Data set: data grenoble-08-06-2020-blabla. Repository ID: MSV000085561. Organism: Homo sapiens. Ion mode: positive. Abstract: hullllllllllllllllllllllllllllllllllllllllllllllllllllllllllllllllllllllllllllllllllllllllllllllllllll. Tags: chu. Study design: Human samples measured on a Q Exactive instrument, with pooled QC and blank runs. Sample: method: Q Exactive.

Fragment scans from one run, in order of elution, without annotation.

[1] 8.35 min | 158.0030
small peaks (0-10%) at m/z 55.935; 112.112; 120.024; 130.008.
mid-size peaks (10-30%) at m/z 78.998; 106.992; 148.018.
big peaks (30-100%) at m/z 97.008; 125.003.

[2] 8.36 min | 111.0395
small peaks (0-10%) at m/z 72.938; 77.999; 79.000; 89.003; 106.015.
mid-size peaks (10-30%) at m/z 96.010; 99.014.
big peaks (30-100%) at m/z 87.005; 88.005; 97.010.

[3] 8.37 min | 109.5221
small peaks (0-10%) at m/z 77.999; 86.007.
mid-size peaks (10-30%) at m/z 96.010.
big peaks (30-100%) at m/z 87.005.

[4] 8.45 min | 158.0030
small peaks (0-10%) at m/z 55.935; 112.076; 112.112; 120.024; 130.008.
mid-size peaks (10-30%) at m/z 78.998; 106.992; 148.019.
big peaks (30-100%) at m/z 97.008; 125.003.

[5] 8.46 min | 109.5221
small peaks (0-10%) at m/z 77.999; 86.007.
mid-size peaks (10-30%) at m/z 96.010.
big peaks (30-100%) at m/z 87.005.

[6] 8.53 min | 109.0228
small peaks (0-10%) at m/z 74.998; 77.002; 77.999; 96.010; 98.014; 109.023.
mid-size peaks (10-30%) at m/z 95.012.
big peaks (30-100%) at m/z 86.007; 87.005.

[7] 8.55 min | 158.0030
small peaks (0-10%) at m/z 55.935; 112.112; 120.024; 130.008.
mid-size peaks (10-30%) at m/z 78.998; 106.992; 148.018.
big peaks (30-100%) at m/z 97.008; 125.003.

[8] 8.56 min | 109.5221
small peaks (0-10%) at m/z 77.999; 86.007.
mid-size peaks (10-30%) at m/z 96.010.
big peaks (30-100%) at m/z 87.005.

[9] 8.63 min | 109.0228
small peaks (0-10%) at m/z 74.998; 77.002; 77.999; 96.010; 98.014; 109.023.
mid-size peaks (10-30%) at m/z 95.012.
big peaks (30-100%) at m/z 86.007; 87.005.

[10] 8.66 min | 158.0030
small peaks (0-10%) at m/z 55.935; 112.076; 112.112; 120.024; 130.008.
mid-size peaks (10-30%) at m/z 78.998; 106.992; 148.018.
big peaks (30-100%) at m/z 97.008; 125.003.

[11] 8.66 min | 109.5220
small peaks (0-10%) at m/z 77.999; 86.007.
mid-size peaks (10-30%) at m/z 96.010.
big peaks (30-100%) at m/z 87.005.

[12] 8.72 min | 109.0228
small peaks (0-10%) at m/z 74.998; 77.002; 77.999; 96.010; 98.014; 109.023.
mid-size peaks (10-30%) at m/z 95.012.
big peaks (30-100%) at m/z 86.007; 87.005.

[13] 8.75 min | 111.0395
small peaks (0-10%) at m/z 72.938; 78.999; 96.010; 106.015.
mid-size peaks (10-30%) at m/z 77.999; 99.014.
big peaks (30-100%) at m/z 87.005; 88.005; 97.010.

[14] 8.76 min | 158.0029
small peaks (0-10%) at m/z 55.935; 112.112; 120.024; 130.008; 146.961.
mid-size peaks (10-30%) at m/z 78.998; 106.992; 148.018.
big peaks (30-100%) at m/z 97.008; 125.003.

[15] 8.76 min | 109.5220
small peaks (0-10%) at m/z 77.999; 86.007.
mid-size peaks (10-30%) at m/z 96.010.
big peaks (30-100%) at m/z 87.005.

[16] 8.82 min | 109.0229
small peaks (0-10%) at m/z 70.942; 74.998; 77.002; 77.999; 96.010; 98.014; 109.023.
mid-size peaks (10-30%) at m/z 95.012.
big peaks (30-100%) at m/z 86.007; 87.005.

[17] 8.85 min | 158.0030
small peaks (0-10%) at m/z 55.935; 112.112; 120.024; 130.008.
mid-size peaks (10-30%) at m/z 78.998; 106.992; 148.018.
big peaks (30-100%) at m/z 97.008; 125.003.

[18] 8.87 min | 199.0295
small peaks (0-10%) at m/z 78.998.
mid-size peaks (10-30%) at m/z 74.097; 97.008; 128.951; 146.961; 148.018.
big peaks (30-100%) at m/z 106.992; 125.003; 158.003; 176.013.

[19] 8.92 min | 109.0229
small peaks (0-10%) at m/z 74.998; 77.002; 77.999; 96.010; 98.014; 109.023.
mid-size peaks (10-30%) at m/z 95.012.
big peaks (30-100%) at m/z 86.007; 87.005.

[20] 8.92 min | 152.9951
mid-size peaks (10-30%) at m/z 88.005; 97.010; 100.015; 117.960.
big peaks (30-100%) at m/z 70.943; 89.003; 98.008; 111.969; 112.018; 129.979.

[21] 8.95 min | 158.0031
small peaks (0-10%) at m/z 55.935; 112.112; 120.024; 130.008.
mid-size peaks (10-30%) at m/z 78.998; 106.992; 148.018.
big peaks (30-100%) at m/z 97.008; 125.003.

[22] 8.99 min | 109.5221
small peaks (0-10%) at m/z 77.999; 86.007.
mid-size peaks (10-30%) at m/z 96.010.
big peaks (30-100%) at m/z 87.005.

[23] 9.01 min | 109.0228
small peaks (0-10%) at m/z 74.998; 77.002; 77.999; 96.010; 98.014; 109.023.
mid-size peaks (10-30%) at m/z 95.012.
big peaks (30-100%) at m/z 86.007; 87.005.

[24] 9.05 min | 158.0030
small peaks (0-10%) at m/z 55.935; 112.076; 112.112; 120.024; 130.008.
mid-size peaks (10-30%) at m/z 78.998; 106.992; 148.018.
big peaks (30-100%) at m/z 97.008; 125.003.

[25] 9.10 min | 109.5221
small peaks (0-10%) at m/z 77.999; 86.007.
mid-size peaks (10-30%) at m/z 96.010.
big peaks (30-100%) at m/z 87.005.

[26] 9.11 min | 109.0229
small peaks (0-10%) at m/z 77.002; 77.999; 96.010; 98.014; 109.023.
mid-size peaks (10-30%) at m/z 95.012.
big peaks (30-100%) at m/z 86.007; 87.005.

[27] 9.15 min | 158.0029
small peaks (0-10%) at m/z 55.935; 112.112; 120.024; 130.008.
mid-size peaks (10-30%) at m/z 78.998; 106.992; 148.018.
big peaks (30-100%) at m/z 97.008; 125.003.

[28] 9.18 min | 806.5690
small peaks (0-10%) at m/z 60.082; 71.074; 98.985.
mid-size peaks (10-30%) at m/z 125.000.
big peaks (30-100%) at m/z 86.097; 184.073; 806.568.

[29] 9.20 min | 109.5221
small peaks (0-10%) at m/z 77.999; 86.007.
mid-size peaks (10-30%) at m/z 96.010.
big peaks (30-100%) at m/z 87.005.

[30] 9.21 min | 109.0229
small peaks (0-10%) at m/z 74.998; 77.002; 77.999; 96.010; 98.014; 109.023.
mid-size peaks (10-30%) at m/z 95.012.
big peaks (30-100%) at m/z 86.007; 87.005.

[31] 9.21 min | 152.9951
mid-size peaks (10-30%) at m/z 88.005; 97.010; 100.015; 117.960.
big peaks (30-100%) at m/z 70.943; 89.003; 98.008; 111.969; 112.018; 129.979.

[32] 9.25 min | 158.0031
small peaks (0-10%) at m/z 55.935; 78.998; 112.076; 112.112; 120.024; 130.008.
mid-size peaks (10-30%) at m/z 106.992; 148.019.
big peaks (30-100%) at m/z 97.008; 125.003.

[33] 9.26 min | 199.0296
small peaks (0-10%) at m/z 78.998.
mid-size peaks (10-30%) at m/z 74.097; 97.008; 128.951; 146.961; 148.018.
big peaks (30-100%) at m/z 106.992; 125.003; 158.003; 176.013.

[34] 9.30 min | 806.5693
small peaks (0-10%) at m/z 60.082; 71.074; 98.985; 146.982.
mid-size peaks (10-30%) at m/z 125.000.
big peaks (30-100%) at m/z 86.097; 184.073; 806.567.

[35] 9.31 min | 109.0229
small peaks (0-10%) at m/z 74.998; 77.002; 77.999; 96.010; 98.014; 109.023.
mid-size peaks (10-30%) at m/z 95.012.
big peaks (30-100%) at m/z 86.007; 87.005.

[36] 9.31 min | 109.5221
small peaks (0-10%) at m/z 77.999; 86.007.
mid-size peaks (10-30%) at m/z 96.010.
big peaks (30-100%) at m/z 87.005.

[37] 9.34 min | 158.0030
small peaks (0-10%) at m/z 55.935; 112.076; 112.112; 120.024; 130.008.
mid-size peaks (10-30%) at m/z 78.998; 106.992; 148.018.
big peaks (30-100%) at m/z 97.008; 125.003.

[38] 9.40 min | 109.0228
small peaks (0-10%) at m/z 74.998; 77.002; 77.999; 96.010; 98.014; 109.023.
mid-size peaks (10-30%) at m/z 95.012.
big peaks (30-100%) at m/z 86.007; 87.005.

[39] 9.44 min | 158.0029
small peaks (0-10%) at m/z 55.935; 112.112; 120.024; 130.008.
mid-size peaks (10-30%) at m/z 78.998; 106.992; 148.018.
big peaks (30-100%) at m/z 97.008; 125.003.

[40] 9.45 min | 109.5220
small peaks (0-10%) at m/z 77.999; 86.007.
mid-size peaks (10-30%) at m/z 96.010.
big peaks (30-100%) at m/z 87.005.

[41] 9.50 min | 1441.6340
small peaks (0-10%) at m/z 70.996; 158.063; 426.183.
mid-size peaks (10-30%) at m/z 98.006; 268.147; 296.143.
big peaks (30-100%) at m/z 140.053; 171.095; 197.074; 721.319.

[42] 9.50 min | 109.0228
small peaks (0-10%) at m/z 74.998; 77.002; 77.999; 109.023.
mid-size peaks (10-30%) at m/z 95.012; 96.010; 98.014.
big peaks (30-100%) at m/z 86.007; 87.005.

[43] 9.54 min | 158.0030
small peaks (0-10%) at m/z 55.935; 112.112; 120.024; 130.008.
mid-size peaks (10-30%) at m/z 78.998; 106.992; 148.019.
big peaks (30-100%) at m/z 97.008; 125.003.

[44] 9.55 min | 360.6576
small peaks (0-10%) at m/z 70.996; 169.079; 171.095; 195.059; 197.074; 250.159; 285.196.
mid-size peaks (10-30%) at m/z 138.037; 140.053.
big peaks (30-100%) at m/z 98.006.

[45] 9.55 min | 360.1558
small peaks (0-10%) at m/z 70.996; 117.070; 250.159; 266.132; 285.196; 294.127.
mid-size peaks (10-30%) at m/z 169.079; 195.059.
big peaks (30-100%) at m/z 98.006; 138.037.

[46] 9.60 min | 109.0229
small peaks (0-10%) at m/z 74.998; 77.002; 77.999; 96.010; 98.014; 109.023.
mid-size peaks (10-30%) at m/z 95.012.
big peaks (30-100%) at m/z 86.007; 87.005.

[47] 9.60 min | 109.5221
small peaks (0-10%) at m/z 77.999; 86.007.
mid-size peaks (10-30%) at m/z 96.010.
big peaks (30-100%) at m/z 87.005.

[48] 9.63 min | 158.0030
small peaks (0-10%) at m/z 55.935; 112.076; 112.113; 120.024; 130.008.
mid-size peaks (10-30%) at m/z 78.998; 106.992; 148.019.
big peaks (30-100%) at m/z 97.008; 125.003.

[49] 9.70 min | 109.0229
small peaks (0-10%) at m/z 74.998; 77.002; 77.999; 96.010; 98.014; 109.023.
mid-size peaks (10-30%) at m/z 95.012.
big peaks (30-100%) at m/z 86.007; 87.005.

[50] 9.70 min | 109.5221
small peaks (0-10%) at m/z 77.999; 86.007.
mid-size peaks (10-30%) at m/z 96.010.
big peaks (30-100%) at m/z 87.005.

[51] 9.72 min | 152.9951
mid-size peaks (10-30%) at m/z 88.005; 97.010; 100.015; 117.960.
big peaks (30-100%) at m/z 70.943; 89.003; 98.008; 111.969; 112.018; 129.979.

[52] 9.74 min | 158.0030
small peaks (0-10%) at m/z 55.935; 112.112; 120.024; 130.008; 146.961.
mid-size peaks (10-30%) at m/z 78.998; 106.992; 148.018.
big peaks (30-100%) at m/z 97.008; 125.003.

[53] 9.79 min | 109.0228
small peaks (0-10%) at m/z 74.998; 77.002; 96.010; 98.014; 109.023.
mid-size peaks (10-30%) at m/z 95.012.
big peaks (30-100%) at m/z 86.007; 87.005.

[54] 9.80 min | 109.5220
small peaks (0-10%) at m/z 77.999; 86.007.
mid-size peaks (10-30%) at m/z 96.010.
big peaks (30-100%) at m/z 87.005.

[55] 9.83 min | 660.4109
small peaks (0-10%) at m/z 156.121; 250.158; 310.180; 611.361.
mid-size peaks (10-30%) at m/z 183.113; 447.264.
big peaks (30-100%) at m/z 120.081; 155.118; 629.369.

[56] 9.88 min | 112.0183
small peaks (0-10%) at m/z 79.997; 83.086; 101.012; 107.013.
mid-size peaks (10-30%) at m/z 88.005; 97.010; 100.011; 112.018.
big peaks (30-100%) at m/z 89.003; 98.008.

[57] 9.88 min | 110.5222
small peaks (0-10%) at m/z 77.999; 88.005; 97.010.
mid-size peaks (10-30%) at m/z 96.010.
big peaks (30-100%) at m/z 87.005.

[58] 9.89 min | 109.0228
small peaks (0-10%) at m/z 74.998; 77.002; 77.999; 96.010; 109.023.
mid-size peaks (10-30%) at m/z 95.012; 98.014.
big peaks (30-100%) at m/z 86.007; 87.005.

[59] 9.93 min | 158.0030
small peaks (0-10%) at m/z 55.935; 112.076; 112.112; 120.024; 130.008.
mid-size peaks (10-30%) at m/z 78.998; 106.992; 148.018.
big peaks (30-100%) at m/z 97.008; 125.003.

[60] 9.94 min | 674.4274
small peaks (0-10%) at m/z 91.055; 250.160; 310.179; 611.359.
mid-size peaks (10-30%) at m/z 183.113; 447.264.
big peaks (30-100%) at m/z 120.081; 155.118; 629.370.

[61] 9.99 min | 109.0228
small peaks (0-10%) at m/z 74.998; 77.999; 96.010; 98.014; 109.023.
mid-size peaks (10-30%) at m/z 77.002; 95.012.
big peaks (30-100%) at m/z 86.007; 87.005.

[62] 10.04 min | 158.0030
small peaks (0-10%) at m/z 55.935; 112.076; 112.112; 120.024; 130.008.
mid-size peaks (10-30%) at m/z 78.998; 106.992; 148.018.
big peaks (30-100%) at m/z 97.008; 125.003.

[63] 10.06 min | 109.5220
small peaks (0-10%) at m/z 77.999; 86.007.
mid-size peaks (10-30%) at m/z 96.010.
big peaks (30-100%) at m/z 87.005.

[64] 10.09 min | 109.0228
small peaks (0-10%) at m/z 74.998; 77.002; 77.999; 96.010; 98.014; 109.023.
mid-size peaks (10-30%) at m/z 95.012.
big peaks (30-100%) at m/z 86.007; 87.005.

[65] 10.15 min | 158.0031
small peaks (0-10%) at m/z 55.935; 112.076; 112.112; 120.024; 130.008.
mid-size peaks (10-30%) at m/z 78.998; 106.992; 148.018.
big peaks (30-100%) at m/z 97.008; 125.003.

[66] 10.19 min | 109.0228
small peaks (0-10%) at m/z 74.998; 77.002; 77.999; 96.010; 109.023.
mid-size peaks (10-30%) at m/z 95.012; 98.014.
big peaks (30-100%) at m/z 86.007; 87.005.

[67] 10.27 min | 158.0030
small peaks (0-10%) at m/z 55.935; 112.076; 112.112; 120.024; 130.008.
mid-size peaks (10-30%) at m/z 78.998; 106.992; 148.018.
big peaks (30-100%) at m/z 97.008; 125.003.

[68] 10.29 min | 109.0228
small peaks (0-10%) at m/z 74.998; 77.002; 77.999; 96.010; 109.023.
mid-size peaks (10-30%) at m/z 95.012; 98.014.
big peaks (30-100%) at m/z 86.007; 87.005.

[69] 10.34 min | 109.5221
small peaks (0-10%) at m/z 77.999; 86.007.
mid-size peaks (10-30%) at m/z 96.010.
big peaks (30-100%) at m/z 87.005.

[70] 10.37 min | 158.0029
small peaks (0-10%) at m/z 55.935; 112.076; 112.112; 120.024; 130.008.
mid-size peaks (10-30%) at m/z 78.998; 106.992; 148.018.
big peaks (30-100%) at m/z 97.008; 125.003.

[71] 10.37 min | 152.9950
mid-size peaks (10-30%) at m/z 70.943; 88.005; 97.010; 100.015; 117.960; 129.979.
big peaks (30-100%) at m/z 89.003; 98.008; 111.969; 112.018.

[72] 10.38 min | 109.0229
small peaks (0-10%) at m/z 74.998; 77.002; 77.999; 96.010; 109.023.
mid-size peaks (10-30%) at m/z 95.012; 98.014.
big peaks (30-100%) at m/z 86.007; 87.005.

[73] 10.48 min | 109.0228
small peaks (0-10%) at m/z 74.998; 77.002; 77.999; 96.010; 109.023.
mid-size peaks (10-30%) at m/z 95.012; 98.014.
big peaks (30-100%) at m/z 86.007; 87.005.

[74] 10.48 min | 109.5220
small peaks (0-10%) at m/z 77.999; 86.007.
mid-size peaks (10-30%) at m/z 96.010.
big peaks (30-100%) at m/z 87.005.

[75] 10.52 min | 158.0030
small peaks (0-10%) at m/z 55.935; 112.076; 112.112; 120.024; 130.008.
mid-size peaks (10-30%) at m/z 78.998; 106.992; 148.018.
big peaks (30-100%) at m/z 97.008; 125.003.

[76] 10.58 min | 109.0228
small peaks (0-10%) at m/z 74.998; 77.002; 77.999; 96.010; 109.023.
mid-size peaks (10-30%) at m/z 95.012; 98.014.
big peaks (30-100%) at m/z 86.007; 87.005.

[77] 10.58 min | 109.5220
small peaks (0-10%) at m/z 77.999; 86.007.
mid-size peaks (10-30%) at m/z 96.010.
big peaks (30-100%) at m/z 87.005.

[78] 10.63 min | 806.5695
small peaks (0-10%) at m/z 60.082; 71.074; 98.985; 104.107.
mid-size peaks (10-30%) at m/z 125.000.
big peaks (30-100%) at m/z 86.097; 184.073; 806.568.

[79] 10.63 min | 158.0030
small peaks (0-10%) at m/z 55.935; 112.076; 112.112; 120.024; 130.008.
mid-size peaks (10-30%) at m/z 78.998; 106.992; 148.018.
big peaks (30-100%) at m/z 97.008; 125.003.

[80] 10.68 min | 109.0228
small peaks (0-10%) at m/z 67.055; 71.941; 74.998; 77.002; 96.010; 109.023.
mid-size peaks (10-30%) at m/z 95.012; 98.014.
big peaks (30-100%) at m/z 86.007; 87.005.

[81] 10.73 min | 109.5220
small peaks (0-10%) at m/z 77.999; 86.007.
mid-size peaks (10-30%) at m/z 96.010.
big peaks (30-100%) at m/z 87.005.

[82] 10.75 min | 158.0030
small peaks (0-10%) at m/z 55.935; 112.076; 112.112; 120.024; 130.008.
mid-size peaks (10-30%) at m/z 78.998; 106.992; 148.018.
big peaks (30-100%) at m/z 97.008; 125.003.

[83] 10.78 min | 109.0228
small peaks (0-10%) at m/z 67.055; 74.998; 77.002; 77.999; 109.023.
mid-size peaks (10-30%) at m/z 95.012; 96.010; 98.014.
big peaks (30-100%) at m/z 86.007; 87.005.

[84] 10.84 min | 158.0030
small peaks (0-10%) at m/z 55.935; 112.076; 112.112; 120.024; 130.008.
mid-size peaks (10-30%) at m/z 78.998; 106.992; 148.018.
big peaks (30-100%) at m/z 97.008; 125.003.

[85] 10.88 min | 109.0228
small peaks (0-10%) at m/z 67.055; 74.998; 77.002; 77.999; 96.010; 109.023.
mid-size peaks (10-30%) at m/z 95.012; 98.014.
big peaks (30-100%) at m/z 86.007; 87.005.

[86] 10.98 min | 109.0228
small peaks (0-10%) at m/z 67.055; 74.998; 77.002; 77.999; 96.010; 109.023.
mid-size peaks (10-30%) at m/z 95.012; 98.014.
big peaks (30-100%) at m/z 86.007; 87.005.

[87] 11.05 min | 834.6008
small peaks (0-10%) at m/z 60.082; 71.074; 98.985; 104.107; 146.982.
mid-size peaks (10-30%) at m/z 125.000.
big peaks (30-100%) at m/z 86.097; 184.073; 834.599.

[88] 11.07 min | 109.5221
small peaks (0-10%) at m/z 77.999; 86.007.
mid-size peaks (10-30%) at m/z 96.010.
big peaks (30-100%) at m/z 87.005.

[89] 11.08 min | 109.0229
small peaks (0-10%) at m/z 74.998; 77.002; 77.999; 89.009; 109.023.
mid-size peaks (10-30%) at m/z 95.012; 96.010; 98.014.
big peaks (30-100%) at m/z 86.007; 87.005.

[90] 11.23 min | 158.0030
small peaks (0-10%) at m/z 55.935; 112.076; 120.024; 130.008.
mid-size peaks (10-30%) at m/z 78.998; 106.992; 112.112; 148.018.
big peaks (30-100%) at m/z 97.008; 125.003.

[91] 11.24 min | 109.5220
small peaks (0-10%) at m/z 77.999; 86.007.
mid-size peaks (10-30%) at m/z 96.010.
big peaks (30-100%) at m/z 87.005.

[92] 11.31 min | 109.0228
small peaks (0-10%) at m/z 67.055; 74.998; 77.002; 77.999; 96.010; 109.023.
mid-size peaks (10-30%) at m/z 95.012; 98.014.
big peaks (30-100%) at m/z 86.007; 87.005.

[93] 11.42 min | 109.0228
small peaks (0-10%) at m/z 67.055; 74.998; 77.002; 77.999; 96.010; 109.023.
mid-size peaks (10-30%) at m/z 95.012; 98.014.
big peaks (30-100%) at m/z 86.007; 87.005.

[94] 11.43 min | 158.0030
small peaks (0-10%) at m/z 55.935; 112.112; 120.024; 130.008; 146.962.
mid-size peaks (10-30%) at m/z 78.998; 106.992; 148.018.
big peaks (30-100%) at m/z 97.008; 125.003.

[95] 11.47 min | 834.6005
small peaks (0-10%) at m/z 60.082; 71.074; 98.985; 104.107; 146.982.
mid-size peaks (10-30%) at m/z 125.000.
big peaks (30-100%) at m/z 86.097; 184.073; 834.599.

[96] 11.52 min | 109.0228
small peaks (0-10%) at m/z 67.055; 74.998; 77.002; 77.999; 96.010; 109.023.
mid-size peaks (10-30%) at m/z 95.012; 98.014.
big peaks (30-100%) at m/z 86.007; 87.005.

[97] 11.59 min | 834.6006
small peaks (0-10%) at m/z 60.082; 71.074; 98.985; 104.107; 146.982.
mid-size peaks (10-30%) at m/z 125.000.
big peaks (30-100%) at m/z 86.097; 184.073; 834.599.

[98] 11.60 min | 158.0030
small peaks (0-10%) at m/z 55.935; 86.097; 120.024; 130.008.
mid-size peaks (10-30%) at m/z 78.998; 106.992; 112.112; 148.018.
big peaks (30-100%) at m/z 97.008; 125.003.

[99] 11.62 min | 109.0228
small peaks (0-10%) at m/z 67.055; 74.998; 77.002; 77.999; 96.010; 109.023.
mid-size peaks (10-30%) at m/z 95.012; 98.014.
big peaks (30-100%) at m/z 86.007; 87.005.

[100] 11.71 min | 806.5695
small peaks (0-10%) at m/z 60.082; 71.074; 98.985.
mid-size peaks (10-30%) at m/z 125.000.
big peaks (30-100%) at m/z 86.097; 184.073; 806.568.

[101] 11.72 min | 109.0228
small peaks (0-10%) at m/z 67.055; 74.998; 77.002; 77.999; 96.010; 109.023.
mid-size peaks (10-30%) at m/z 95.012; 98.014.
big peaks (30-100%) at m/z 86.007; 87.005.

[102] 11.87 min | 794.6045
small peaks (0-10%) at m/z 60.082; 71.074; 98.985; 104.107.
mid-size peaks (10-30%) at m/z 125.000.
big peaks (30-100%) at m/z 86.097; 184.073; 794.604.

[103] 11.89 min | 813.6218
small peaks (0-10%) at m/z 60.082; 71.074; 98.985; 104.107; 185.077.
mid-size peaks (10-30%) at m/z 125.000.
big peaks (30-100%) at m/z 86.097; 184.073.

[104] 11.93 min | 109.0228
small peaks (0-10%) at m/z 67.055; 74.998; 77.002; 77.999; 96.010.
mid-size peaks (10-30%) at m/z 95.012; 98.014; 109.023.
big peaks (30-100%) at m/z 86.007; 87.005.

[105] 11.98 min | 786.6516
small peaks (0-10%) at m/z 60.082; 71.074; 98.985.
mid-size peaks (10-30%) at m/z 125.000.
big peaks (30-100%) at m/z 86.097; 184.073.

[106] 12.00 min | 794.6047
small peaks (0-10%) at m/z 60.082; 71.074; 98.985; 104.107.
mid-size peaks (10-30%) at m/z 125.000.
big peaks (30-100%) at m/z 86.097; 184.073; 794.604.

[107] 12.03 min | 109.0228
small peaks (0-10%) at m/z 67.055; 74.998; 77.002; 77.999; 96.010; 109.023.
mid-size peaks (10-30%) at m/z 95.012; 98.014.
big peaks (30-100%) at m/z 86.007; 87.005.

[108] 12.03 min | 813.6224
small peaks (0-10%) at m/z 60.082; 71.074; 98.985; 104.107; 185.077.
mid-size peaks (10-30%) at m/z 125.000.
big peaks (30-100%) at m/z 86.097; 184.073.

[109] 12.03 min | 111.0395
small peaks (0-10%) at m/z 77.999; 78.999; 96.010; 100.012; 106.015.
mid-size peaks (10-30%) at m/z 99.014.
big peaks (30-100%) at m/z 87.005; 88.005; 97.010.

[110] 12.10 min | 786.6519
small peaks (0-10%) at m/z 60.082; 71.074; 98.985.
mid-size peaks (10-30%) at m/z 125.000.
big peaks (30-100%) at m/z 86.097; 184.073.

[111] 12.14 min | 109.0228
small peaks (0-10%) at m/z 67.055; 74.998; 77.002; 77.999; 96.010; 109.023.
mid-size peaks (10-30%) at m/z 95.012; 98.014.
big peaks (30-100%) at m/z 86.007; 87.005.

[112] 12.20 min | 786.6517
small peaks (0-10%) at m/z 60.082; 71.074.
mid-size peaks (10-30%) at m/z 125.000.
big peaks (30-100%) at m/z 86.097; 184.073.

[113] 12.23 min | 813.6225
small peaks (0-10%) at m/z 60.082; 71.074; 98.985; 185.077.
mid-size peaks (10-30%) at m/z 125.000.
big peaks (30-100%) at m/z 86.097; 184.073.

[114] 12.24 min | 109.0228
small peaks (0-10%) at m/z 67.055; 71.941; 74.998; 77.002; 95.012; 96.010.
mid-size peaks (10-30%) at m/z 98.014; 109.023.
big peaks (30-100%) at m/z 86.007; 87.005.

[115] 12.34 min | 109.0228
small peaks (0-10%) at m/z 67.055; 74.998; 77.002; 77.999; 96.010.
mid-size peaks (10-30%) at m/z 95.012; 98.014; 109.023.
big peaks (30-100%) at m/z 86.007; 87.005.

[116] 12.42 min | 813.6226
small peaks (0-10%) at m/z 60.082; 71.074; 98.985; 185.077.
mid-size peaks (10-30%) at m/z 125.000.
big peaks (30-100%) at m/z 86.097; 184.073.

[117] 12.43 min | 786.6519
small peaks (0-10%) at m/z 60.082; 71.074; 98.985.
mid-size peaks (10-30%) at m/z 125.000.
big peaks (30-100%) at m/z 86.097; 184.073.

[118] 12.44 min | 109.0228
small peaks (0-10%) at m/z 67.055; 74.998; 77.002; 77.999; 109.023.
mid-size peaks (10-30%) at m/z 95.012; 96.010; 98.014.
big peaks (30-100%) at m/z 86.007; 87.005.
